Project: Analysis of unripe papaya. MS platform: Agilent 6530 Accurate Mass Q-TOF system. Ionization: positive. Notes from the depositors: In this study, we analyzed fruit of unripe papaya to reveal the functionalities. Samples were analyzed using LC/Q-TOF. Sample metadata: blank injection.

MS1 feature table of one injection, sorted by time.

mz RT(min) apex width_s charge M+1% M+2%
112.960 6.87 1.6e3 1 - - -
131.931 6.89 1.9e3 20 - - -
143.959 6.89 1.5e3 11 - - -
191.955 6.90 1.9e3 20 - - -
204.984 6.90 1.5e3 5 - - -
133.068 6.93 1.6e3 7 - - -
116.053 6.93 1.3e3 7 - - -
142.962 6.93 2.5e3 73 - - -
176.027 6.93 1.8e3 14 - - -
142.053 6.93 1.3e3 15 - - -
159.971 6.93 1.2e3 2 - - -
116.979 6.94 1.5e3 11 - - -
175.015 6.94 1.5e3 7 - - -
156.971 6.94 1.4e3 5 - - -
114.980 6.95 1.7e3 2 - - -
139.965 6.96 2.1e3 7 - - -
133.066 6.96 1.3e3 4 - - -
186.963 6.96 2.0e3 2 - - -
191.954 6.96 1.5e3 6 - - -
186.959 6.97 2.2e3 8 - - -
172.974 6.97 2.0e3 10 - - -
140.959 6.98 2.2e3 2 - - -
156.972 7.00 1.4e3 3 - - -
98.011 7.01 1.4e3 2 - - -
89.940 7.01 1.3e3 32 - - -
133.069 7.01 1.2e3 10 - - -
959.965 7.02 2.0e3 22 - - -
109.944 7.03 1.2e3 13 - - -
129.969 7.05 1.4e3 37 - - -
131.931 7.06 2.1e3 7 - - -
126.966 7.06 1.5e3 20 - - -
130.926 7.06 1.4e3 2 - - -
191.952 7.06 1.7e3 3 - - -
143.962 7.09 1.6e3 3 - - -
191.956 7.09 1.5e3 6 - - -
159.971 7.10 1.5e3 7 - - -
154.966 7.10 1.4e3 12 - - -
186.961 7.11 2.0e3 7 - - -
142.053 7.13 1.3e3 10 - - -
143.961 7.13 1.2e3 6 - - -
